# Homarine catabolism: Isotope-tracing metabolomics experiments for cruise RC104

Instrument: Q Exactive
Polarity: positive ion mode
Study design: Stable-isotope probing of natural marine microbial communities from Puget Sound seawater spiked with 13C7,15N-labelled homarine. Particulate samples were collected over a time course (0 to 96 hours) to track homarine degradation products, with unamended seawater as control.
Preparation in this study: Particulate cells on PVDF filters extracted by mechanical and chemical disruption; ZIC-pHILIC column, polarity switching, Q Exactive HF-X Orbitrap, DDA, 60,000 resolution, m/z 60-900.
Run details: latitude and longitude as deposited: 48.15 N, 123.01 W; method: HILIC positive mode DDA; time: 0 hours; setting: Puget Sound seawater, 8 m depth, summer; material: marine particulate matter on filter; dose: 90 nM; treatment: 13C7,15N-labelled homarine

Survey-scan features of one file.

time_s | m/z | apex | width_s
907 | 285.0040 | 1.4e4 | 48
907 | 442.8828 | 1.4e4 | 24
907 | 243.9777 | 8.8e3 | 37
908 | 468.9038 | 1.6e4 | 37
908 | 349.9677 | 1.6e4 | 51
908 | 143.0035 | 8.1e3 | 91
910 | 364.9444 | 1.8e4 | 69
910 | 141.0063 | 1.7e4 | 69
910 | 327.9931 | 1.1e4 | 69
910 | 470.9010 | 9.4e3 | 27
910 | 458.8601 | 8.5e3 | 13
910 | 123.0553 | 7.2e3 | 16
911 | 137.0559 | 9.8e3 | 29
911 | 484.8812 | 8.8e3 | 33
911 | 165.0508 | 6.5e3 | 40
913 | 473.9633 | 1.7e4 | 61
913 | 260.9874 | 1.6e4 | 40
913 | 403.9400 | 9.1e3 | 23
914 | 406.9157 | 1.2e4 | 19
914 | 74.5311 | 1.0e4 | 20
915 | 298.9468 | 1.7e4 | 81
915 | 344.9154 | 1.2e4 | 24
915 | 160.1443 | 7.7e3 | 79
915 | 74.0331 | 6.6e3 | 42
917 | 340.9598 | 9.9e3 | 57
917 | 142.0037 | 8.7e3 | 9
917 | 123.0660 | 8.1e3 | 41
917 | 170.0268 | 7.6e3 | 25
917 | 240.9529 | 7.0e3 | 29
918 | 229.1988 | 9.2e3 | 71
920 | 258.9544 | 3.4e4 | 58
920 | 242.9769 | 3.1e4 | 67
920 | 240.9563 | 2.1e4 | 41
920 | 244.9744 | 8.0e3 | 45
920 | 117.0660 | 7.5e3 | 21
921 | 226.9765 | 1.5e4 | 47
921 | 316.9449 | 8.4e3 | 34
923 | 282.9693 | 3.6e4 | 76
923 | 225.9796 | 1.1e4 | 72
923 | 284.9667 | 1.1e4 | 67
923 | 356.9373 | 6.6e3 | 11
924 | 223.9449 | 1.6e4 | 60
924 | 122.6880 | 1.1e4 | 38
924 | 123.3942 | 1.1e4 | 28
924 | 145.0276 | 8.0e3 | 73
924 | 142.1226 | 7.4e3 | 14
924 | 475.9604 | 7.3e3 | 16
925 | 274.9318 | 8.2e3 | 27
927 | 142.0479 | 1.3e4 | 21
927 | 448.9140 | 1.0e4 | 43
927 | 184.0751 | 6.9e3 | 18
928 | 245.0237 | 2.2e4 | 7
928 | 83.0177 | 8.7e3 | 31
928 | 474.9644 | 8.7e3 | 37
928 | 181.1626 | 7.4e3 | 16
928 | 163.5243 | 6.9e3 | 26
930 | 257.9203 | 1.6e4 | 73
930 | 123.1122 | 6.7e3 | 9
931 | 111.5410 | 8.4e3 | 44
931 | 159.0170 | 6.8e3 | 13
933 | 245.0239 | 2.6e4 | 23
933 | 241.9428 | 1.6e4 | 73
933 | 101.0794 | 7.1e3 | 44
934 | 341.9937 | 1.4e4 | 54
934 | 313.1429 | 1.3e4 | 66
934 | 286.9665 | 8.4e3 | 51
934 | 165.1466 | 7.7e3 | 27
934 | 117.0660 | 7.3e3 | 8
934 | 344.9551 | 6.5e3 | 33
935 | 123.0155 | 9.1e3 | 34
935 | 450.9471 | 8.4e3 | 71
935 | 159.0614 | 7.4e3 | 41
935 | 169.0470 | 7.3e3 | 6
937 | 103.0869 | 1.3e4 | 74
937 | 119.0397 | 9.1e3 | 48
937 | 133.0634 | 7.1e3 | 50
938 | 156.9825 | 1.6e4 | 40
938 | 308.0906 | 1.4e4 | 25
938 | 261.0045 | 6.9e3 | 11
938 | 179.0636 | 6.8e3 | 107
939 | 392.2870 | 1.2e4 | 71
939 | 158.0964 | 6.7e3 | 30
941 | 195.0249 | 1.7e4 | 54
941 | 375.1157 | 6.8e3 | 8
942 | 203.1501 | 1.3e4 | 33
942 | 99.9709 | 1.1e4 | 61
942 | 150.0266 | 8.3e3 | 91
942 | 523.8951 | 8.0e3 | 26
942 | 311.9659 | 7.2e3 | 20
944 | 357.9712 | 1.3e4 | 73
944 | 126.0204 | 6.6e3 | 38
944 | 269.9738 | 6.6e3 | 13
945 | 204.9947 | 1.7e4 | 37
947 | 147.0077 | 8.0e3 | 50
948 | 156.9825 | 2.4e4 | 23
948 | 106.0528 | 1.2e4 | 23
948 | 281.9352 | 1.1e4 | 51
948 | 137.0559 | 7.5e3 | 27
949 | 142.0477 | 1.3e4 | 8
949 | 159.0170 | 7.9e3 | 11
949 | 153.0505 | 7.8e3 | 193
952 | 105.0742 | 9.6e3 | 227
952 | 123.0551 | 8.2e3 | 11
952 | 184.0372 | 7.0e3 | 7
952 | 168.0253 | 6.8e3 | 51
952 | 162.9289 | 6.7e3 | 17
952 | 243.0162 | 6.6e3 | 10
954 | 201.0011 | 1.1e4 | 63
954 | 257.1526 | 7.4e3 | 10
955 | 73.0766 | 8.0e3 | 27
957 | 383.3991 | 2.1e4 | 345
957 | 131.0815 | 7.8e3 | 25
957 | 475.9606 | 7.4e3 | 32
957 | 286.9665 | 7.2e3 | 16
957 | 244.1904 | 6.5e3 | 14
958 | 98.9845 | 7.6e3 | 54
958 | 106.0378 | 7.2e3 | 33
958 | 254.9986 | 6.9e3 | 30
959 | 123.0314 | 2.4e4 | 39
959 | 184.0748 | 8.9e3 | 13
959 | 226.1799 | 8.6e3 | 64
959 | 119.0358 | 8.2e3 | 54
959 | 138.0548 | 6.8e3 | 17
961 | 284.1965 | 1.8e4 | 67
961 | 498.9143 | 8.0e3 | 47
961 | 183.0340 | 7.3e3 | 34
961 | 135.0474 | 7.0e3 | 9
962 | 274.2737 | 9.4e3 | 100
962 | 240.1421 | 7.1e3 | 29
962 | 171.1854 | 6.5e3 | 15
964 | 283.9700 | 1.1e4 | 79
964 | 125.0469 | 9.8e3 | 113
964 | 140.0817 | 7.4e3 | 56
965 | 134.0963 | 7.9e3 | 19
965 | 163.0752 | 6.6e3 | 52
967 | 142.0480 | 1.4e4 | 20
967 | 181.1625 | 8.6e3 | 35
967 | 303.9586 | 8.4e3 | 17
967 | 117.0660 | 7.5e3 | 103
967 | 165.1465 | 6.9e3 | 37
967 | 112.0871 | 6.5e3 | 30
968 | 123.0150 | 9.0e3 | 108
968 | 344.9550 | 7.8e3 | 32
970 | 418.9515 | 7.6e3 | 20
971 | 74.5311 | 7.6e3 | 50
973 | 175.1228 | 8.5e3 | 135
973 | 222.1122 | 7.3e3 | 19
973 | 88.0220 | 6.8e3 | 67
974 | 272.1424 | 1.9e4 | 136
974 | 340.9597 | 7.6e3 | 9
974 | 86.0799 | 7.1e3 | 22
975 | 87.0558 | 7.3e3 | 30
975 | 112.0758 | 6.9e3 | 16
977 | 246.0210 | 1.3e4 | 34
977 | 164.0531 | 1.1e4 | 20
977 | 352.2589 | 1.0e4 | 93
977 | 123.0655 | 8.5e3 | 298
977 | 117.1024 | 8.0e3 | 73
977 | 286.0007 | 7.0e3 | 42
978 | 122.6880 | 1.3e4 | 37
978 | 123.3942 | 1.2e4 | 46
978 | 336.3256 | 6.9e3 | 29
980 | 229.0720 | 7.6e3 | 46
980 | 213.2813 | 6.6e3 | 7
981 | 384.4024 | 7.1e3 | 88
981 | 151.0963 | 6.9e3 | 11
981 | 308.9900 | 6.7e3 | 54
983 | 260.9875 | 9.6e3 | 16
983 | 416.9774 | 7.0e3 | 33
983 | 142.9962 | 7.0e3 | 23
983 | 329.9638 | 6.8e3 | 31
984 | 396.3942 | 9.7e3 | 107
984 | 115.0948 | 9.6e3 | 107
984 | 101.0794 | 6.9e3 | 10
985 | 119.0358 | 7.7e3 | 27
987 | 137.0559 | 6.9e3 | 17
987 | 142.1225 | 6.5e3 | 36
988 | 215.0859 | 3.7e4 | 7
988 | 142.0480 | 1.4e4 | 14
988 | 178.1225 | 8.5e3 | 191
988 | 106.0378 | 8.4e3 | 49
988 | 229.1989 | 8.4e3 | 71
988 | 104.0372 | 6.9e3 | 13
988 | 187.1262 | 6.9e3 | 56
990 | 109.1014 | 7.6e3 | 14
990 | 104.1073 | 7.3e3 | 21
991 | 158.0964 | 7.4e3 | 13
991 | 289.9841 | 7.2e3 | 10
994 | 203.0064 | 1.7e4 | 83
994 | 358.2008 | 7.5e3 | 46
995 | 198.1276 | 6.7e3 | 24
995 | 244.1905 | 6.5e3 | 17
997 | 189.1596 | 1.3e4 | 26
997 | 147.0076 | 7.0e3 | 46
998 | 198.0090 | 3.3e4 | 49
998 | 165.1465 | 7.8e3 | 39
998 | 139.0281 | 7.7e3 | 16
998 | 150.0266 | 7.7e3 | 77
1000 | 191.9570 | 6.7e3 | 33
1000 | 120.0237 | 6.7e3 | 20
1001 | 123.3943 | 9.9e3 | 10
1002 | 181.9941 | 6.9e3 | 33
1002 | 122.9699 | 6.6e3 | 33
1004 | 116.0708 | 3.8e4 | 29
1004 | 142.0480 | 1.6e4 | 17
1004 | 167.0613 | 9.7e3 | 43
1004 | 502.9138 | 8.0e3 | 14
1004 | 468.9044 | 7.7e3 | 26
1004 | 543.9406 | 6.6e3 | 10
1005 | 132.1019 | 8.6e3 | 16
1005 | 199.1691 | 8.0e3 | 104
1005 | 141.0221 | 7.7e3 | 29
1005 | 83.0393 | 7.7e3 | 24
1005 | 247.9828 | 7.5e3 | 17
1005 | 188.9232 | 6.8e3 | 39
1005 | 117.1136 | 6.6e3 | 36
1007 | 123.0313 | 2.4e4 | 16
1007 | 253.9520 | 8.5e3 | 57
1007 | 74.0328 | 8.4e3 | 22
1007 | 259.0080 | 7.8e3 | 64
1007 | 243.2065 | 6.6e3 | 39
1008 | 203.9933 | 7.9e3 | 20
1008 | 180.9974 | 6.6e3 | 27
1010 | 123.0490 | 2.9e4 | 41
1010 | 115.0868 | 1.0e4 | 21
1011 | 165.0639 | 4.1e4 | 45
1011 | 141.0063 | 1.3e4 | 86
1011 | 257.1526 | 6.8e3 | 37
1011 | 384.4024 | 6.8e3 | 13
1013 | 344.9550 | 7.0e3 | 20
1015 | 142.0478 | 1.3e4 | 28
1015 | 123.1122 | 7.2e3 | 13
1015 | 345.9154 | 7.1e3 | 40
1015 | 86.0799 | 7.0e3 | 39
1015 | 495.8828 | 7.0e3 | 16
1017 | 183.0348 | 7.4e3 | 16
1017 | 101.0794 | 7.2e3 | 34
1018 | 418.9515 | 8.7e3 | 33
1018 | 301.9516 | 8.6e3 | 47
1018 | 74.5311 | 7.5e3 | 23
1018 | 324.2165 | 6.6e3 | 19
1020 | 241.9987 | 7.5e3 | 27
1021 | 182.0338 | 1.2e4 | 16
1021 | 439.9937 | 1.1e4 | 260
1021 | 203.9554 | 8.3e3 | 41
1021 | 252.1438 | 6.5e3 | 24
1021 | 268.9769 | 6.5e3 | 10
1023 | 319.1147 | 1.1e4 | 21
1023 | 225.9839 | 7.7e3 | 88
1023 | 642.8868 | 7.1e3 | 46
1023 | 123.0554 | 7.0e3 | 13
1023 | 226.1800 | 6.5e3 | 13
1024 | 88.1125 | 8.5e3 | 103
1024 | 500.9479 | 7.2e3 | 9
1024 | 647.8830 | 6.7e3 | 11
1025 | 165.0508 | 7.9e3 | 59
1025 | 286.9852 | 7.8e3 | 16
1025 | 283.9700 | 7.5e3 | 10
1025 | 142.1226 | 7.3e3 | 30
1027 | 242.9955 | 8.9e3 | 12
1027 | 558.9171 | 7.1e3 | 46
1028 | 132.1019 | 7.8e3 | 152
1028 | 304.9927 | 7.4e3 | 10
1028 | 300.9652 | 7.1e3 | 10
1028 | 409.9837 | 6.9e3 | 11
1030 | 329.9638 | 7.6e3 | 19
1030 | 134.0963 | 6.8e3 | 11
1031 | 163.0752 | 8.3e3 | 48
1031 | 138.9688 | 7.6e3 | 24
1031 | 375.1156 | 6.7e3 | 31
1034 | 188.9232 | 8.3e3 | 77
1034 | 216.0053 | 7.9e3 | 30
1034 | 121.0761 | 7.1e3 | 26
1035 | 183.0348 | 9.5e3 | 14
1035 | 309.9534 | 6.6e3 | 11
1037 | 165.0638 | 4.2e4 | 18
1037 | 106.0528 | 7.6e3 | 31
1037 | 311.9548 | 6.7e3 | 13
1038 | 300.9651 | 8.3e3 | 23
1038 | 451.8928 | 7.3e3 | 23
1038 | 256.9753 | 6.9e3 | 61
1038 | 86.0799 | 6.8e3 | 6
1040 | 142.0037 | 1.1e4 | 126
1041 | 142.0480 | 1.8e4 | 15
1041 | 115.0602 | 1.6e4 | 60
1041 | 345.9154 | 8.6e3 | 10
1041 | 344.9548 | 7.4e3 | 13
1044 | 156.9825 | 2.1e4 | 44
1044 | 165.0507 | 7.4e3 | 34
1044 | 544.9374 | 6.9e3 | 48
1045 | 198.0090 | 3.5e4 | 28
1045 | 438.9972 | 1.1e4 | 96
1045 | 123.0660 | 8.2e3 | 28
1045 | 187.1262 | 7.7e3 | 31
1047 | 194.0844 | 3.6e4 | 85
1047 | 145.0276 | 6.8e3 | 20
1047 | 181.9941 | 6.5e3 | 41
1048 | 308.9899 | 8.9e3 | 39
1048 | 83.0393 | 7.1e3 | 11
1048 | 88.0875 | 6.6e3 | 49
1049 | 123.3941 | 1.0e4 | 13
1049 | 131.0815 | 8.6e3 | 60
1049 | 416.9776 | 7.2e3 | 53
1049 | 137.0559 | 7.1e3 | 21
1049 | 221.9866 | 6.6e3 | 16
1051 | 212.9857 | 2.4e4 | 349
1051 | 524.8962 | 7.2e3 | 70
1052 | 183.0326 | 8.5e3 | 93
1052 | 336.3256 | 7.0e3 | 19
1054 | 123.0156 | 8.1e3 | 30
1054 | 198.1276 | 8.0e3 | 90
1054 | 111.5410 | 7.6e3 | 24
1054 | 169.0469 | 7.1e3 | 7
1054 | 394.0063 | 7.0e3 | 19
1055 | 375.1157 | 8.2e3 | 10
1055 | 75.0941 | 6.6e3 | 12
1057 | 68.0501 | 8.9e3 | 128
1057 | 181.1625 | 6.9e3 | 16
1058 | 89.0602 | 1.0e4 | 191
1058 | 434.9291 | 9.7e3 | 55
1058 | 226.0529 | 8.4e3 | 17
1059 | 415.9810 | 8.0e3 | 71
1061 | 184.0372 | 8.2e3 | 56
1061 | 109.1014 | 7.0e3 | 46
1061 | 294.9785 | 6.7e3 | 13
1061 | 213.2813 | 6.5e3 | 7
1062 | 165.0638 | 3.6e4 | 6
1062 | 123.3942 | 9.3e3 | 18
1062 | 229.1989 | 7.3e3 | 17
1062 | 315.0032 | 6.7e3 | 54
1062 | 308.9567 | 6.7e3 | 33
1062 | 163.5244 | 6.6e3 | 23
1064 | 103.5511 | 7.3e3 | 13
1065 | 156.9825 | 2.2e4 | 14
1065 | 162.1276 | 9.6e3 | 44
1065 | 224.9872 | 9.4e3 | 210
1065 | 199.1692 | 8.9e3 | 23
1065 | 103.0869 | 8.6e3 | 58
1065 | 243.0162 | 7.6e3 | 25
1065 | 259.0078 | 7.2e3 | 44
1065 | 309.9535 | 6.9e3 | 32
1065 | 150.0266 | 6.8e3 | 8
1067 | 498.9145 | 1.0e4 | 44
1067 | 140.0167 | 8.7e3 | 173
1067 | 138.9687 | 7.4e3 | 17
1067 | 362.9270 | 7.1e3 | 25
1068 | 96.0529 | 8.6e3 | 21
1068 | 117.1024 | 8.1e3 | 57
1068 | 268.9769 | 7.5e3 | 56
1068 | 192.9538 | 7.0e3 | 31
1069 | 289.9580 | 8.2e3 | 164
1069 | 98.9845 | 7.4e3 | 64
1069 | 74.5312 | 7.3e3 | 13
1069 | 196.9751 | 7.1e3 | 101
1069 | 144.0309 | 7.0e3 | 18
1069 | 158.9860 | 6.6e3 | 17
1072 | 145.0276 | 6.7e3 | 39
1072 | 86.0799 | 6.7e3 | 29
1074 | 125.0470 | 8.3e3 | 54
1074 | 203.9555 | 8.2e3 | 28
1074 | 543.9409 | 7.6e3 | 30
1075 | 137.0559 | 8.3e3 | 50
1075 | 142.1226 | 7.8e3 | 43
1075 | 175.9899 | 6.6e3 | 34
1077 | 142.0480 | 1.5e4 | 29
1077 | 290.2686 | 8.7e3 | 54
1077 | 83.0393 | 8.0e3 | 23
1077 | 229.0720 | 6.6e3 | 17
1078 | 165.0639 | 4.3e4 | 17
1078 | 162.9290 | 1.6e4 | 40
1078 | 244.9343 | 8.4e3 | 65
1078 | 145.0970 | 6.5e3 | 23
1080 | 198.0090 | 3.2e4 | 12
1080 | 111.5410 | 8.5e3 | 16
1080 | 117.0660 | 8.1e3 | 30
1080 | 162.1276 | 7.6e3 | 13
1080 | 141.1386 | 6.7e3 | 11
1080 | 252.1439 | 6.7e3 | 50
1081 | 141.1134 | 6.7e3 | 39
1082 | 112.0952 | 8.6e3 | 69
1084 | 223.0500 | 1.0e4 | 91
1084 | 163.5244 | 6.8e3 | 11
1084 | 118.1227 | 6.6e3 | 20
1084 | 181.1626 | 6.5e3 | 66
1085 | 196.9751 | 7.8e3 | 14
1085 | 222.1123 | 6.9e3 | 20
1086 | 156.9825 | 2.8e4 | 56
1086 | 269.9737 | 8.6e3 | 130
1086 | 192.9538 | 7.2e3 | 14
1088 | 123.3943 | 1.1e4 | 39
1088 | 415.9810 | 7.6e3 | 34
1088 | 88.0220 | 7.0e3 | 40
1088 | 216.0052 | 6.8e3 | 13
1089 | 384.4024 | 7.0e3 | 29
1089 | 273.9394 | 6.6e3 | 9
1091 | 642.8867 | 7.5e3 | 27
1091 | 245.9683 | 6.8e3 | 17
1092 | 286.9851 | 7.5e3 | 37
1094 | 558.9172 | 9.7e3 | 94
1094 | 300.9652 | 8.2e3 | 33
